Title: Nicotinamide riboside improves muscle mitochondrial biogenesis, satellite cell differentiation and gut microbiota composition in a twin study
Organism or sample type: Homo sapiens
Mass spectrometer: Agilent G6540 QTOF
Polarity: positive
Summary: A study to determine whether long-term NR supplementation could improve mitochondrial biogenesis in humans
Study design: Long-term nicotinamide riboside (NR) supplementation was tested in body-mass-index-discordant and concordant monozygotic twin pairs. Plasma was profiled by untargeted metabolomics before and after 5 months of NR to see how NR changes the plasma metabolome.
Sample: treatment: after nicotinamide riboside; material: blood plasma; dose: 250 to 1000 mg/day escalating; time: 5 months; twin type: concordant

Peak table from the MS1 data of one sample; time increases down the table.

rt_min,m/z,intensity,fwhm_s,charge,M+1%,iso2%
0.11,440.378,1.0e3,6,-,-,-
0.11,408.332,4.7e2,4,-,-,-
0.11,356.074,3.9e2,5,-,-,-
0.12,198.156,5.6e2,6,-,-,-
0.12,566.568,4.8e2,21,-,-,-
0.12,337.321,4.8e2,9,-,-,-
0.13,256.175,5.8e2,4,-,-,-
0.13,223.988,4.5e2,16,-,-,-
0.13,367.377,3.7e2,3,-,-,-
0.14,272.256,6.2e2,7,-,-,-
0.14,196.150,4.8e2,6,-,-,-
0.14,92.933,3.7e2,4,-,-,-
0.15,210.162,5.5e2,7,-,-,-
0.15,150.076,5.5e2,5,-,-,-
0.15,382.376,5.2e2,5,-,-,-
0.15,435.367,3.8e2,9,-,-,-
0.16,138.103,4.8e2,9,-,-,-
0.16,283.279,4.8e2,7,-,-,-
0.16,112.038,4.8e2,7,-,-,-
0.16,211.171,4.4e2,4,-,-,-
0.17,245.195,6.3e2,5,-,-,-
0.18,498.402,5.2e2,9,-,-,-
0.18,272.226,4.1e2,4,-,-,-
0.19,283.175,5.7e2,16,-,-,-
0.19,223.215,5.1e2,6,-,-,-
0.19,364.307,5.0e2,6,-,-,-
0.19,216.196,4.7e2,7,-,-,-
0.19,352.320,4.6e2,11,-,-,-
0.19,372.350,4.3e2,11,-,-,-
0.19,152.117,4.0e2,5,-,-,-
0.21,325.200,5.5e2,6,-,-,-
0.21,408.330,5.0e2,12,-,-,-
0.21,462.317,3.9e2,5,-,-,-
0.21,394.162,3.9e2,8,-,-,-
0.22,280.237,8.5e2,2,-,-,-
0.22,484.406,6.9e2,15,-,-,-
0.22,167.153,5.2e2,7,-,-,-
0.22,466.372,3.9e2,16,-,-,-
0.23,142.097,7.6e2,10,-,-,-
0.23,170.126,4.9e2,9,-,-,-
0.23,398.377,4.6e2,7,-,-,-
0.23,74.096,4.3e2,9,-,-,-
0.24,440.383,6.0e2,8,-,-,-
0.24,255.208,5.8e2,4,-,-,-
0.24,218.081,5.0e2,8,-,-,-
0.24,142.124,4.4e2,6,-,-,-
0.25,347.314,6.1e2,12,-,-,-
0.25,313.328,4.9e2,15,-,-,-
0.25,181.169,4.8e2,12,-,-,-
0.25,197.127,3.9e2,7,-,-,-
0.26,199.133,7.3e2,5,-,-,-
0.26,356.078,4.8e2,16,-,-,-
0.26,366.321,4.1e2,10,-,-,-
0.26,327.200,4.0e2,7,-,-,-
0.26,256.229,3.7e2,7,-,-,-
0.27,454.377,6.9e2,18,-,-,-
0.27,585.476,6.9e2,11,-,-,-
0.27,272.231,5.5e2,9,-,-,-
0.27,138.099,4.8e2,5,-,-,-
0.27,198.160,4.3e2,5,-,-,-
0.28,251.156,5.4e2,4,-,-,-
0.28,396.356,4.9e2,12,-,-,-
0.28,498.425,4.4e2,4,-,-,-
0.29,193.141,7.7e2,7,-,-,-
0.29,145.076,4.7e2,10,-,-,-
0.29,182.136,4.6e2,7,-,-,-
0.29,225.123,4.0e2,10,-,-,-
0.30,528.435,5.7e2,9,-,-,-
0.30,369.348,4.0e2,10,-,-,-
0.31,702.537,6.8e2,11,1,50,-
0.31,277.201,5.2e2,4,-,-,-
0.31,392.340,4.8e2,13,-,-,-
0.31,184.144,4.6e2,10,-,-,-
0.31,235.131,3.9e2,7,-,-,-
0.31,426.370,3.8e2,5,-,-,-
0.32,262.252,5.7e2,4,-,-,-
0.32,337.320,5.0e2,6,-,-,-
0.33,428.384,6.5e2,7,-,-,-
0.33,629.502,3.7e2,12,-,-,-
0.34,213.142,8.0e2,15,-,-,-
0.34,214.180,6.4e2,11,-,-,-
0.34,325.201,5.8e2,9,-,-,-
0.34,199.181,4.8e2,17,-,-,-
0.34,737.221,4.0e2,4,-,-,-
0.34,197.128,3.7e2,4,-,-,-
0.35,239.082,1.0e3,9,-,-,-
0.35,300.201,6.6e2,11,-,-,-
0.35,337.145,6.4e2,5,-,-,-
0.35,234.220,6.3e2,5,-,-,-
0.35,382.377,5.9e2,10,-,-,-
0.35,226.121,5.4e2,7,-,-,-
0.35,223.218,5.4e2,8,-,-,-
0.35,318.023,3.9e2,4,-,-,-
0.35,323.289,3.8e2,4,-,-,-
0.36,337.326,6.3e2,9,-,-,-
0.36,422.349,5.8e2,7,-,-,-
0.36,172.098,4.3e2,4,-,-,-
0.37,137.116,6.2e2,5,-,-,-
0.37,167.154,4.5e2,4,-,-,-
0.37,209.165,4.4e2,5,-,-,-
0.38,111.091,6.7e2,10,-,-,-
0.38,79.990,6.3e2,15,-,-,-
0.38,251.155,5.8e2,4,-,-,-
0.38,133.104,4.3e2,7,-,-,-
0.39,440.381,8.2e2,6,-,-,-
0.39,169.133,4.6e2,4,-,-,-
0.39,514.423,4.5e2,4,-,-,-
0.41,842.708,2.1e3,2,-,-,-
0.41,176.144,5.3e2,6,-,-,-
0.42,64.016,7.3e2,2,-,-,-
0.42,251.185,5.7e2,6,-,-,-
0.42,141.102,5.3e2,12,-,-,-
0.43,501.396,1.8e3,5,-,-,-
0.45,602.333,2.0e3,3,-,-,-
0.45,631.336,1.6e3,3,-,-,-
0.45,660.367,1.6e3,2,-,-,-
0.45,385.351,1.5e3,4,-,-,-
0.45,924.448,1.0e3,8,-,-,-
0.46,474.271,2.1e3,2,-,-,-
0.46,589.448,2.0e3,3,-,-,-
0.46,494.277,1.9e3,2,-,-,-
0.46,211.170,1.8e3,4,-,-,-
0.46,610.327,1.5e3,4,-,-,-
0.46,301.217,1.5e3,3,-,-,-
0.46,391.343,1.3e3,12,-,-,-
0.46,282.279,1.3e3,10,-,-,-
0.46,612.331,1.3e3,5,-,-,-
0.47,453.394,2.0e3,5,-,-,-
0.47,600.318,1.9e3,4,-,-,-
0.47,520.410,1.6e3,3,-,-,-
0.47,315.253,1.4e3,2,-,-,-
0.47,615.482,1.4e3,6,-,-,-
0.47,409.371,1.3e3,14,-,-,-
0.48,372.347,1.6e3,3,-,-,-
0.48,311.221,1.4e3,4,-,-,-
0.48,628.501,1.3e3,6,-,-,-
0.48,378.325,1.1e3,10,-,-,-
0.49,644.495,2.0e3,2,-,-,-
0.49,688.521,1.3e3,3,-,-,-
0.49,331.191,1.2e3,3,-,-,-
0.49,680.341,1.2e3,4,-,-,-
0.50,752.376,2.1e3,5,-,-,-
0.50,810.412,1.8e3,2,-,-,-
0.50,152.107,1.6e3,4,-,-,-
0.50,447.311,1.4e3,6,-,-,-
0.51,591.318,1.3e3,4,-,-,-
0.51,506.263,1.1e3,2,-,-,-
0.51,603.305,1.1e3,3,-,-,-
0.51,334.188,8.9e2,2,-,-,-
0.51,621.311,7.8e2,4,-,-,-
0.51,426.236,7.5e2,4,-,-,-
0.52,433.329,1.7e3,3,-,-,-
0.52,940.475,1.7e3,3,-,-,-
0.52,638.337,1.6e3,4,-,-,-
0.52,754.383,1.6e3,4,-,-,-
0.52,336.204,1.5e3,2,-,-,-
0.52,923.014,1.1e3,10,-,-,-
0.52,381.337,8.4e2,4,-,-,-
0.53,666.337,2.0e3,6,-,-,-
0.53,840.425,2.0e3,3,-,-,-
0.53,882.436,1.9e3,4,1,54,97
0.53,768.399,1.9e3,4,1,39,-
0.53,123.098,1.8e3,7,-,-,-
0.53,143.117,1.5e3,11,-,-,-
0.53,1012.498,1.4e3,4,1,55,105
0.53,838.410,1.4e3,2,1,66,-
0.53,766.386,1.4e3,2,-,-,-
0.53,710.359,1.3e3,3,-,-,-
0.53,1070.539,1.3e3,3,-,-,-
0.53,896.449,1.2e3,4,1,53,-
0.53,733.368,1.2e3,4,-,-,-
0.53,144.102,1.2e3,4,-,-,-
0.53,243.134,7.5e2,9,-,-,-
0.53,364.309,7.3e2,7,-,-,-
0.53,710.210,7.2e2,9,-,-,-
0.54,898.464,1.8e3,3,1,49,-
0.54,970.485,1.8e3,3,-,-,-
0.54,530.282,1.7e3,7,-,-,-
0.54,559.274,1.6e3,2,-,-,-
0.54,968.473,1.5e3,3,1,56,-
0.54,826.412,1.4e3,6,-,-,-
0.54,242.175,1.3e3,3,-,-,-
0.54,1200.600,1.2e3,3,-,-,-
0.54,824.407,1.0e3,4,-,-,-
0.54,1186.584,9.6e2,5,-,-,-
0.54,760.395,9.6e2,2,-,-,-
0.54,1142.559,8.9e2,8,-,-,-
0.54,911.454,8.1e2,3,-,-,-
0.54,1184.573,6.7e2,4,-,-,-
0.54,1068.523,5.7e2,6,-,-,-
0.55,257.222,2.1e3,2,-,-,-
0.55,168.103,1.8e3,2,-,-,-
0.55,1028.527,1.8e3,4,1,52,-
0.55,926.461,1.6e3,5,1,50,46
0.55,599.253,1.3e3,6,-,-,-
0.55,148.113,1.2e3,8,-,-,-
0.55,927.461,1.1e3,4,1,70,-
0.55,724.372,1.1e3,4,-,-,-
0.55,128.108,1.1e3,4,-,-,-
0.55,230.176,9.2e2,3,-,-,-
